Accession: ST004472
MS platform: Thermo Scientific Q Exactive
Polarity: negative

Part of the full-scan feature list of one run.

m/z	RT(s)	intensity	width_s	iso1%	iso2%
961.547	891	2.9e5	6	-	-
362.981	891	2.7e5	14	-	-
813.015	891	2.6e5	11	-	-
691.186	891	1.1e5	26	-	-
698.498	893	7.5e5	14	-	-
709.978	893	6.5e5	14	-	-
575.494	893	5.9e5	22	-	-
739.499	893	5.7e5	14	-	-
455.013	893	5.4e5	26	-	-
903.504	893	3.7e5	7	-	-
209.999	893	2.8e5	17	-	-
633.538	893	2.8e5	11	-	-
785.013	893	2.5e5	13	-	-
429.023	893	2.5e5	16	-	-
97.026	893	2.5e5	5	-	-
673.026	893	2.4e5	10	-	-
710.479	893	2.3e5	15	-	-
292.003	893	2.3e5	15	-	-
674.538	893	2.3e5	8	-	-
717.015	893	1.5e5	27	-	-
554.011	893	1.3e5	26	-	-
322.000	893	1.0e5	10	-	-
714.421	893	9.9e4	7	-	-
305.199	894	7.4e5	14	-	-
844.962	894	6.0e5	15	15	-
926.964	894	5.9e5	26	-	-
873.983	894	5.6e5	15	-	-
986.009	894	5.5e5	19	-	-
387.277	894	4.7e5	12	-	-
791.980	894	4.3e5	9	-	-
715.539	894	4.0e5	16	-	-
823.005	894	2.9e5	5	-	-
860.993	894	2.9e5	15	-	-
751.480	894	2.6e5	9	-	-
955.986	894	2.5e5	18	-	-
669.477	894	2.4e5	6	-	-
223.915	894	1.0e5	7	-	-
647.970	894	9.8e4	9	-	-
696.988	895	6.7e5	12	-	-
874.484	895	1.8e5	15	-	-
101.060	896	3.4e5	90	-	-
511.025	896	8.5e4	14	-	-
142.996	898	7.3e5	50	-	-
778.990	898	4.9e5	27	-	-
512.985	898	2.6e5	16	-	-
885.960	898	1.5e5	9	-	-
762.960	899	4.4e5	12	-	-
553.987	899	3.6e5	9	-	-
545.971	899	3.1e5	8	-	-
143.107	899	2.6e5	221	-	-
672.969	899	2.3e5	4	-	-
155.032	899	1.7e5	4	-	-
329.987	900	2.7e5	10	-	-
412.991	900	2.0e5	5	-	-
822.980	900	1.7e5	5	-	-
754.973	900	1.7e5	8	-	-
122.022	900	7.2e5	11	-	-
469.358	900	2.5e5	3	-	-
549.951	900	2.4e5	18	-	-
364.960	900	1.8e5	9	-	-
472.003	900	1.7e5	20	-	-
508.963	900	1.4e5	4	-	-
389.290	901	5.7e5	50	-	-
223.122	901	5.2e5	2	-	-
417.321	901	3.7e5	3	-	-
82.003	901	3.4e5	3	-	-
98.024	901	1.8e5	2	-	-
224.999	901	1.6e5	5	-	-
330.999	901	1.4e5	9	-	-
123.048	901	1.3e5	6	-	-
606.969	901	1.2e5	1	-	-
532.982	901	6.9e5	15	-	-
390.000	901	4.9e5	13	-	-
304.847	901	4.6e5	3	-	-
386.775	901	2.8e5	4	-	-
283.029	901	2.7e5	18	-	-
278.986	901	1.9e5	2	-	-
345.219	901	1.2e5	12	-	-
450.979	901	5.8e5	17	-	-
365.031	901	1.5e5	5	-	-
262.875	901	1.2e5	11	-	-
720.948	901	1.2e5	2	-	-
118.975	902	2.0e5	9	-	-
442.992	902	1.8e5	15	-	-
504.970	902	1.7e5	6	-	-
740.976	902	1.6e5	14	-	-
587.474	902	1.3e5	13	-	-
203.032	902	1.2e5	5	-	-
598.954	902	3.0e5	11	-	-
158.988	902	1.7e5	55	-	-
446.963	902	1.3e5	2	-	-
426.960	902	1.1e5	4	-	-
741.005	902	1.0e5	2	-	-
180.037	902	6.6e5	11	-	-
201.020	902	4.4e5	12	-	-
307.997	902	3.0e5	10	-	-
468.700	902	1.4e5	3	-	-
400.071	902	1.3e5	2	-	-
352.212	903	2.5e5	8	-	-
118.041	903	2.1e5	48	-	-
